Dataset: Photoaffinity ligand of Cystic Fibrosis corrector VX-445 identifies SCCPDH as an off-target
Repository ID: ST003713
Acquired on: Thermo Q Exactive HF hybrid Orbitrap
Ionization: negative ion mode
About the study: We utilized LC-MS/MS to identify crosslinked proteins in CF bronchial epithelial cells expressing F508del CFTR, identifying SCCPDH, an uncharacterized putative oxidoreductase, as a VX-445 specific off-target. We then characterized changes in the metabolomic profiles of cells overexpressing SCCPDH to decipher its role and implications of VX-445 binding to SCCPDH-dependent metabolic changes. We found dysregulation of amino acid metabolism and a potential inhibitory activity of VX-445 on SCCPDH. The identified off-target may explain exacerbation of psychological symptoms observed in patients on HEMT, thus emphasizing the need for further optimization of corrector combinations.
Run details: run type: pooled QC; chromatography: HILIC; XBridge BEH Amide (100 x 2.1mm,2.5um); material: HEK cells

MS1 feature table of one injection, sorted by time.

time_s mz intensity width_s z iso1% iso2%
241 247.000 2.8e4 34 - - -
241 304.987 2.3e4 29 - - -
242 213.148 2.1e5 16 - - -
242 214.033 5.3e4 5 - - -
242 146.987 4.9e4 21 - - -
242 135.006 2.6e4 18 - - -
242 332.998 2.5e4 10 - - -
242 190.993 2.9e4 19 - - -
242 164.996 2.6e4 23 - - -
242 369.035 3.0e4 17 - - -
242 451.039 2.6e4 18 - - -
242 231.023 2.6e4 6 - - -
242 207.005 2.3e4 17 - - -
243 94.995 8.9e4 19 - - -
243 127.001 4.1e4 16 - - -
243 109.040 2.4e4 60 - - -
243 84.009 2.3e4 20 - - -
243 269.006 2.8e4 20 - - -
244 162.838 1.1e5 8 - - -
244 116.995 3.5e4 19 - - -
244 160.841 1.0e5 8 - - -
244 134.046 4.3e4 19 - - -
244 164.836 2.9e4 6 - - -
244 95.025 2.4e4 25 - - -
244 365.024 2.8e4 19 - - -
245 258.916 2.8e4 18 - - -
245 146.965 6.0e4 6 - - -
246 475.024 2.3e4 9 - - -
247 165.076 4.1e4 5 - - -
247 211.082 2.4e4 6 - - -
248 335.061 2.4e4 7 - - -
249 383.075 2.9e4 8 - - -
249 106.041 5.6e4 2 - - -
249 361.094 3.8e4 8 1 20 -
250 189.040 6.3e4 6 - - -
250 271.053 2.3e4 3 - - -
250 334.058 1.2e5 7 - - -
250 340.052 2.8e4 8 - - -
250 407.037 5.4e4 9 - - -
250 385.055 5.2e4 7 - - -
251 544.134 7.8e4 7 - - -
251 416.992 4.9e4 8 - - -
251 339.049 2.0e5 9 - - -
251 539.143 2.4e4 7 - - -
251 565.113 1.6e5 7 1 23 -
251 271.053 2.4e4 8 - - -
252 633.101 4.7e4 7 1 30 -
252 837.184 3.6e4 5 1 35 -
253 815.202 3.7e4 5 - - -
253 542.134 2.8e4 7 - - -
254 432.130 4.5e4 3 1 18 -
254 160.061 1.8e5 7 1 8 -
254 164.835 5.9e4 1 - - -
254 106.041 1.0e5 1 - - -
255 158.846 1.1e5 1 - - -
255 187.860 9.0e4 2 - - -
255 189.858 5.3e4 2 - - -
255 141.867 3.6e4 1 - - -
255 623.072 2.8e4 4 - - -
255 143.864 2.4e4 2 - - -
255 271.055 2.3e4 4 - - -
255 601.090 4.6e4 3 1 32 -
255 315.833 3.5e4 2 - - -
255 317.830 2.7e4 2 - - -
255 331.017 2.3e4 3 - - -
255 329.020 6.8e4 5 - - -
255 261.088 3.0e4 4 - - -
256 386.979 2.5e4 3 - - -
256 158.846 2.1e5 2 - - -
256 106.041 6.8e4 1 - - -
257 179.840 1.4e5 2 - - -
257 213.889 6.9e4 3 - - -
257 215.886 4.2e4 3 - - -
257 160.837 3.9e4 1 - - -
257 162.834 3.5e4 3 - - -
257 271.070 2.9e4 6 - - -
257 199.799 2.8e4 3 - - -
257 127.869 1.6e5 2 - - -
257 196.811 1.6e5 8 1 16 -
257 183.834 3.7e4 3 - - -
257 381.019 3.5e4 13 - - -
257 149.045 3.4e4 5 - - -
257 199.799 2.7e4 3 - - -
257 129.866 2.6e4 2 - - -
257 271.053 2.6e4 3 - - -
257 364.997 2.5e4 3 - - -
257 366.994 2.4e4 3 - - -
257 401.068 2.3e4 4 - - -
257 181.837 1.4e5 2 - - -
257 209.833 1.2e5 2 - - -
257 163.846 4.3e4 2 - - -
257 168.835 2.8e4 2 - - -
258 161.849 6.1e4 2 - - -
258 203.844 2.9e4 3 - - -
258 217.865 2.8e4 3 - - -
258 132.867 2.3e5 6 - - -
258 310.039 8.1e4 4 - - -
258 215.868 4.8e4 3 - - -
258 197.038 4.5e4 3 - - -
258 232.931 3.2e4 3 - - -
258 278.073 2.7e4 3 - - -
258 267.074 1.9e5 6 - - -
258 116.003 1.2e5 4 - - -
258 306.041 9.1e4 4 - - -
258 118.000 7.6e4 5 - - -
258 280.070 2.9e4 2 - - -
258 199.810 2.7e4 2 - - -
259 256.994 2.3e4 3 - - -
259 197.813 6.7e4 7 - - -
259 195.816 5.7e4 4 - - -
259 168.077 4.3e4 3 - - -
259 270.065 2.0e5 12 1 23 -
259 139.019 1.5e5 5 - - -
259 303.050 7.7e4 4 - - -
259 152.883 3.6e4 4 - - -
259 499.004 2.4e4 2 - - -
259 96.969 2.2e5 2 - - -
259 147.029 1.1e5 2 - - -
259 150.886 3.8e4 4 - - -
259 144.869 2.9e4 4 - - -
260 138.859 3.0e4 13 - - -
260 162.834 7.5e4 2 - - -
260 201.040 4.3e4 4 - - -
260 413.025 3.1e4 8 - - -
260 545.025 2.4e4 3 - - -
260 301.012 2.4e4 3 - - -
260 263.889 2.3e4 16 - - -
260 123.901 3.5e4 13 - - -
260 223.839 3.1e4 4 - - -
260 160.845 9.3e4 13 - - -
260 188.981 3.5e4 2 - - -
260 128.035 2.9e4 5 - - -
261 252.994 5.3e4 14 - - -
261 299.016 4.4e4 12 - - -
261 174.828 2.5e4 3 - - -
261 136.862 1.4e5 13 - - -
261 261.813 9.3e4 14 - - -
261 286.996 2.9e4 15 - - -
261 172.831 2.6e4 10 - - -
261 485.025 2.6e4 5 - - -
261 168.836 6.7e4 6 - - -
261 169.833 3.1e4 5 - - -
261 265.851 3.1e4 3 - - -
261 137.873 3.3e4 10 - - -
261 384.994 2.6e4 6 - - -
261 217.013 2.6e4 10 - - -
261 389.076 2.5e4 4 - - -
261 186.998 2.3e4 10 - - -
262 351.102 1.1e5 7 1 17 -
262 171.004 2.8e4 4 - - -
262 167.836 2.8e4 3 - - -
262 126.880 2.7e4 4 - - -
262 305.023 2.6e4 3 - - -
262 495.029 2.4e4 7 - - -
262 226.049 5.3e4 4 - - -
262 197.802 3.6e4 2 - - -
262 451.002 2.8e4 2 - - -
262 160.804 2.6e4 8 - - -
262 160.848 2.5e4 3 - - -
262 160.838 9.0e4 5 - - -
262 229.134 6.6e4 7 - - -
262 210.930 5.1e4 2 - - -
262 135.894 3.2e4 11 - - -
263 147.049 7.4e4 5 - - -
263 172.830 7.3e4 13 - - -
263 185.006 3.1e4 12 - - -
263 102.056 7.1e4 6 - - -
263 331.022 3.2e4 13 - - -
263 249.019 3.2e4 12 - - -
263 220.845 2.5e4 3 - - -
263 272.997 2.4e4 2 - - -
263 399.010 3.1e4 4 - - -
263 276.991 3.1e4 4 - - -
263 419.033 2.9e4 6 - - -
263 119.907 2.6e4 5 - - -
263 269.005 2.6e4 4 - - -
263 409.014 2.5e4 2 - - -
264 387.079 4.8e4 7 - - -
264 150.041 3.1e4 11 - - -
264 140.975 2.8e4 4 - - -
264 355.020 4.0e4 4 - - -
264 171.007 2.4e4 8 - - -
264 206.988 2.3e4 6 - - -
264 153.868 1.8e5 11 - - -
264 160.838 9.5e4 4 - - -
264 317.007 5.7e4 13 - - -
264 223.900 4.2e4 14 - - -
264 210.930 3.9e4 6 - - -
264 154.947 3.1e4 8 - - -
264 136.891 6.7e4 10 - - -
264 172.842 6.6e4 13 - - -
264 445.031 2.3e4 10 - - -
265 285.000 5.6e4 11 - - -
265 174.946 4.6e4 9 - - -
265 479.016 2.3e4 3 - - -
265 187.072 8.3e4 5 - - -
265 136.861 4.7e4 13 - - -
265 417.000 3.3e4 2 - - -
265 212.927 2.6e4 7 - - -
265 202.993 2.3e4 8 - - -
